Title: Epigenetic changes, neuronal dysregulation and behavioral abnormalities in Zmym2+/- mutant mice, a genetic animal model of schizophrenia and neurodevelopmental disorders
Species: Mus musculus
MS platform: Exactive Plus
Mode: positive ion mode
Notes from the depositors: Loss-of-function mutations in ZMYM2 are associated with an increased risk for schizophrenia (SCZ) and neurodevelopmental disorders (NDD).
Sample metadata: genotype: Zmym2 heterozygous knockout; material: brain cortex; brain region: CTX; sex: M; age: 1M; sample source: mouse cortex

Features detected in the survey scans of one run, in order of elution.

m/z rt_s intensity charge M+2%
797.664 679 3.7e5 1 -
792.709 679 5.5e5 1 -
502.375 679 1.4e5 - -
813.635 679 1.3e5 1 -
457.272 680 2.3e5 1 -
302.306 680 1.4e5 - -
338.342 680 7.7e5 - -
785.664 681 4.1e5 1 16
458.348 681 1.7e5 - -
801.638 681 1.6e5 1 -
780.709 681 6.0e5 1 -
1054.822 681 2.9e5 1 -
668.657 681 1.8e5 - -
673.611 682 1.0e5 1 -
716.621 682 1.2e5 1 -
669.660 682 8.6e4 - -
721.577 682 9.9e4 - -
783.728 683 2.1e5 1 -
773.665 684 6.1e5 1 16
546.401 684 1.1e5 - -
789.640 684 2.3e5 1 -
547.401 684 7.6e4 - -
1056.837 684 1.7e5 1 -
358.368 685 2.8e5 - -
370.295 685 1.0e5 - -
1080.838 685 9.6e4 1 -
585.559 686 2.7e5 1 -
563.577 686 1.9e5 - -
601.534 686 8.2e4 - -
580.604 686 5.1e5 1 10
414.322 686 1.5e5 - -
824.685 686 1.0e5 - -
684.651 686 9.2e4 1 -
868.739 687 1.1e5 1 -
369.301 687 7.8e4 - -
818.724 687 2.8e5 1 -
823.680 687 1.9e5 - -
873.695 687 8.5e4 1 -
1006.822 687 3.4e5 1 24
899.775 687 9.0e4 - -
839.653 688 7.6e4 - -
806.724 688 5.7e5 1 -
811.680 688 3.9e5 1 16
898.772 688 1.6e5 - -
612.577 688 1.3e5 - -
568.603 688 1.3e5 1 -
287.968 688 1.0e5 - -
903.728 688 1.0e5 1 -
573.559 688 9.8e4 - -
628.553 688 8.3e4 - -
606.619 689 6.3e5 1 -
827.653 689 1.3e5 1 -
611.575 689 2.9e5 - -
627.550 689 9.8e4 - -
339.346 690 2.0e5 - -
589.593 690 1.3e5 - -
973.727 690 6.3e5 1 24
989.701 690 3.0e5 1 32
982.787 690 2.1e5 1 31
399.251 690 1.6e5 - -
815.654 691 3.3e5 1 23
419.352 691 7.6e4 - -
451.362 691 3.0e5 - -
844.741 691 8.2e4 - -
796.736 692 3.7e5 - -
608.671 692 8.2e4 - -
787.680 692 6.2e5 1 14
894.756 692 2.1e5 1 -
899.711 692 1.3e5 1 -
803.654 693 2.3e5 1 23
682.672 693 2.3e5 1 -
1032.838 694 3.1e5 1 27
687.627 694 1.4e5 1 -
632.635 694 8.0e4 - -
944.772 695 6.5e5 1 23
949.727 695 3.5e5 1 -
965.701 695 1.6e5 - -
994.788 695 1.0e5 1 -
832.740 696 2.1e5 1 -
896.771 696 2.1e5 1 -
958.788 696 1.4e5 1 -
966.704 696 1.2e5 1 -
258.280 696 7.7e4 - -
901.726 696 1.2e5 1 -
837.696 696 1.1e5 1 -
599.575 697 1.6e5 1 -
920.772 697 2.3e5 1 -
577.593 697 1.3e5 - -
594.620 698 3.4e5 - -
841.669 698 2.7e5 1 26
870.756 698 8.5e4 1 -
925.727 698 1.4e5 1 -
728.635 698 9.0e4 1 -
825.696 698 7.0e5 1 18
714.619 698 2.5e5 1 20
719.575 698 2.0e5 1 21
620.635 698 1.9e5 - -
1058.854 698 1.7e5 1 -
595.623 698 1.6e5 - -
735.547 699 9.0e4 - -
421.322 699 1.5e5 - -
809.744 700 7.6e5 - -
813.696 700 7.3e5 1 17
829.669 700 2.7e5 1 24
582.620 700 1.4e5 1 -
975.742 700 1.1e5 1 -
970.787 701 1.8e5 1 29
587.575 701 1.1e5 1 -
621.639 701 8.4e4 - -
702.646 702 7.6e4 - -
817.669 702 3.8e5 1 24
696.687 702 2.6e5 1 -
710.703 703 8.7e4 1 -
946.787 703 2.0e5 1 24
701.642 703 1.3e5 - -
951.742 703 1.2e5 - -
952.746 704 7.9e4 - -
901.651 704 3.6e5 1 -
863.692 704 5.6e5 1 22
867.684 704 8.5e4 1 -
619.546 705 1.3e5 - -
917.701 705 7.0e5 1 28
846.756 705 4.5e5 - -
851.711 705 2.6e5 1 21
903.656 705 9.3e4 - -
910.787 705 6.3e5 1 24
847.759 706 2.6e5 - -
834.756 706 7.5e5 1 -
690.619 706 5.8e5 1 15
711.548 706 2.0e5 1 -
279.160 706 1.5e5 - -
926.802 706 1.1e5 - -
695.575 707 5.1e5 1 16
839.711 707 4.0e5 1 19
704.635 707 2.5e5 1 -
855.685 707 1.4e5 1 -
300.290 707 8.1e4 - -
432.281 707 7.9e4 - -
343.285 707 7.5e4 - -
1001.758 708 1.2e5 1 -
608.635 708 5.3e5 1 11
996.803 708 2.4e5 1 24
629.565 708 7.6e4 - -
613.590 709 2.0e5 1 -
654.619 709 1.4e5 1 -
645.559 709 4.3e5 1 16
899.790 709 3.4e5 - -
591.608 709 2.1e5 1 -
843.685 709 4.1e5 1 23
640.604 709 1.8e5 1 29
661.534 709 1.0e5 1 -
824.767 710 5.6e5 - -
877.727 710 4.0e5 1 18
286.274 710 7.9e4 - -
872.772 710 6.2e5 1 -
936.803 710 5.0e5 1 22
634.651 710 2.0e5 1 -
639.606 710 8.3e4 - -
943.717 711 4.8e5 1 32
886.788 711 1.4e5 1 -
596.635 711 1.1e5 - -
893.700 711 1.2e5 1 -
831.685 711 2.7e5 1 23
282.280 711 8.1e4 - -
815.711 712 7.5e5 1 17
710.703 713 2.8e5 1 -
715.658 713 1.4e5 1 -
861.775 713 9.9e4 - -
972.803 714 6.9e5 1 27
977.759 714 3.9e5 1 31
860.771 714 1.6e5 - -
986.819 714 1.4e5 1 29
993.733 714 1.8e5 1 30
855.734 715 1.3e5 - -
865.728 715 9.6e4 1 -
634.563 715 8.0e4 - -
667.623 715 7.8e4 - -
853.727 716 6.6e5 1 -
898.788 716 6.0e5 1 -
903.743 716 3.9e5 - -
869.701 716 2.9e5 1 21
948.804 716 2.7e5 1 25
666.620 716 1.6e5 - -
633.560 716 1.6e5 - -
912.803 716 1.6e5 1 -
671.575 716 1.5e5 1 -
953.759 716 1.4e5 1 29
243.942 716 1.1e5 - -
919.717 716 1.5e5 1 28
904.746 717 2.5e5 - -
879.743 718 6.7e5 1 21
895.717 718 2.5e5 1 -
858.704 718 1.2e5 - -
841.727 718 5.6e5 1 -
888.803 718 2.5e5 1 27
627.606 719 8.6e4 1 -
837.775 719 6.5e5 - -
622.651 719 2.3e5 1 -
857.701 719 2.1e5 - -
329.006 719 8.6e4 - -
922.736 723 1.2e5 1 -
610.651 723 1.1e5 - -
724.719 723 2.3e5 - -
738.734 723 8.8e4 1 -
729.674 724 1.2e5 - -
725.722 724 1.2e5 - -
915.821 724 1.1e5 - -
938.818 725 4.0e5 1 27
945.732 725 4.5e5 1 29
316.285 725 8.8e4 - -
650.718 725 8.0e4 - -
862.787 726 3.7e5 1 -
867.742 726 2.1e5 1 22
871.716 727 7.6e5 1 22
647.576 727 3.3e5 1 -
642.623 727 1.2e5 - -
656.638 727 7.9e4 - -
429.241 729 2.4e5 - -
905.758 730 6.7e5 1 24
950.819 730 3.4e5 1 25
971.749 730 8.9e4 1 -
964.834 730 8.1e4 - -
921.732 730 2.5e5 1 27
914.819 730 2.3e5 1 21
955.774 730 2.1e5 1 21
636.667 730 1.3e5 1 -
843.743 731 4.4e5 1 18
859.716 731 1.5e5 1 -
739.738 732 8.4e4 - -
890.818 733 5.2e5 1 21
840.794 733 1.6e5 - -
743.690 733 7.8e4 1 -
898.735 733 2.9e5 1 -
879.815 733 1.0e5 - -
673.590 734 5.0e5 1 18
897.732 734 4.5e5 - -
668.635 734 4.4e5 1 18
682.651 734 2.0e5 1 -
738.735 734 1.6e5 - -
689.565 734 1.4e5 1 -
624.666 734 7.8e4 - -
226.181 734 7.6e4 - -
908.809 734 7.6e4 1 -
1054.299 735 7.7e5 1 101
402.359 735 1.5e5 - -
947.748 736 1.1e5 1 -
940.834 736 1.0e5 1 -
926.819 737 4.0e5 1 24
931.774 737 2.6e5 1 -
869.758 738 2.1e5 1 26
923.747 739 3.3e5 1 28
916.834 739 3.0e5 1 -
236.084 739 8.1e4 - -
873.732 742 6.5e5 1 21
866.818 742 7.4e5 1 18
855.812 743 1.2e5 - -
752.750 744 9.4e4 1 -
957.790 745 9.6e4 1 -
952.835 745 1.5e5 1 24
885.781 748 2.5e5 - -
892.834 748 4.9e5 1 19
899.748 748 4.6e5 1 26
933.790 751 2.5e5 1 24
304.285 751 2.3e5 - -
928.834 752 3.2e5 1 24
949.764 752 1.2e5 1 -
942.850 752 8.6e4 - -
871.774 753 1.4e5 1 30
675.607 753 1.1e5 1 -
841.763 753 7.6e4 1 -
904.834 754 5.4e5 - -
909.789 754 3.8e5 1 -
836.808 754 7.9e4 1 -
918.850 754 1.4e5 1 26
905.838 754 3.3e5 1 -
925.763 754 1.5e5 - -
760.586 756 5.3e5 1 -
734.570 756 3.4e5 1 -
926.767 756 8.5e4 - -
236.083 759 8.2e4 - -
930.850 760 9.3e4 1 -
425.215 761 3.0e5 - -
332.316 761 1.2e5 - -
236.084 763 8.6e4 - -
901.764 765 2.9e5 1 21
894.850 765 2.9e5 1 21
885.790 765 6.0e5 1 25
911.805 771 2.0e5 1 25
906.850 771 3.0e5 1 22
927.779 771 9.8e4 1 -
838.824 772 7.9e4 1 -
364.257 777 2.1e5 - -
393.299 777 8.7e4 - -
894.850 777 1.1e5 - -
869.794 777 7.9e4 1 -
864.839 778 7.6e4 1 -
382.302 785 9.2e4 - -
413.267 785 3.4e5 - -
353.267 785 3.4e5 - -
365.106 787 1.2e5 - -
434.276 788 2.7e5 - -
908.865 789 2.0e5 1 -
913.821 789 1.3e5 - -
920.865 790 9.7e4 - -
434.170 790 1.3e5 - -
464.375 791 8.4e4 - -
914.824 791 9.3e4 - -
369.384 791 1.8e5 - -
388.255 792 7.9e4 - -
422.327 794 2.0e5 - -
236.082 795 8.1e4 - -
668.349 796 1.2e5 - -
381.298 797 3.4e5 - -
220.167 797 1.1e5 - -
403.233 798 7.0e5 - -
426.219 799 8.2e4 - -
319.928 799 8.0e4 - -
284.295 799 1.4e5 - -
385.235 800 2.3e5 - -
242.212 800 9.7e4 - -
239.071 801 7.9e4 - -
337.273 802 7.5e4 - -
354.270 802 8.3e4 - -
259.067 802 7.9e4 - -
934.881 802 1.1e5 1 -
317.325 803 4.8e5 - -
244.264 803 3.6e5 1 -
346.964 803 1.9e5 - -
312.058 803 1.9e5 - -
343.212 803 1.0e5 - -
220.934 803 1.1e5 - -
939.837 803 9.9e4 1 -
400.936 803 7.9e4 - -
236.084 804 9.2e4 - -
239.149 804 8.2e4 - -
227.040 804 8.7e4 - -
330.969 805 7.7e4 - -
922.881 805 1.4e5 1 -
927.837 806 9.3e4 1 -
310.238 806 1.9e5 - -
327.009 806 8.4e4 - -
394.296 807 2.3e5 - -
356.910 807 8.4e4 - -
378.924 807 8.8e4 - -
262.982 808 1.0e5 - -
252.046 809 4.7e5 - -
380.046 809 8.6e4 - -
234.951 809 3.5e5 - -
414.271 810 8.7e4 - -
364.909 810 9.8e4 - -
414.952 810 8.9e4 - -
316.954 811 2.3e5 - -
310.937 811 1.2e5 - -
264.961 812 1.4e5 - -
302.938 813 3.9e5 1 -
270.978 814 6.5e5 - -
248.966 814 3.4e5 - -
290.297 814 1.1e5 - -
360.980 814 8.7e4 - -
288.922 814 2.9e5 - -
424.897 814 9.4e4 - -
240.967 815 2.1e5 - -
226.952 815 3.7e5 - -
242.949 815 9.0e4 - -
245.051 815 8.9e4 - -
245.132 815 1.6e5 - -
370.925 815 1.2e5 - -
324.252 815 9.1e4 - -
284.994 816 1.8e5 - -
948.897 816 8.4e4 1 -
296.921 816 1.1e5 - -
438.913 816 9.4e4 - -
304.059 816 8.4e4 - -
298.042 817 1.3e5 - -
238.068 818 5.9e5 - -
228.934 818 1.2e5 - -
230.248 818 1.2e5 - -
384.941 818 7.8e4 - -
936.897 818 1.5e5 - -
238.078 818 7.7e4 - -
278.977 818 1.6e5 - -
937.901 819 9.6e4 - -
315.004 819 2.8e5 - -
941.852 819 9.5e4 - -
236.059 820 9.2e4 - -
330.068 821 9.4e4 - -
332.948 822 2.0e5 - -
365.278 823 1.0e5 - -
236.084 826 8.5e4 - -
430.889 831 9.3e4 - -
950.913 833 9.0e4 - -
760.586 837 1.7e5 1 -
734.570 837 9.5e4 - -
331.994 840 8.2e4 - -
435.346 847 7.7e4 - -
377.269 848 8.0e4 - -
277.922 851 8.3e4 - -
362.900 852 9.9e4 - -
357.147 853 7.6e4 - -
964.928 853 7.6e4 1 -
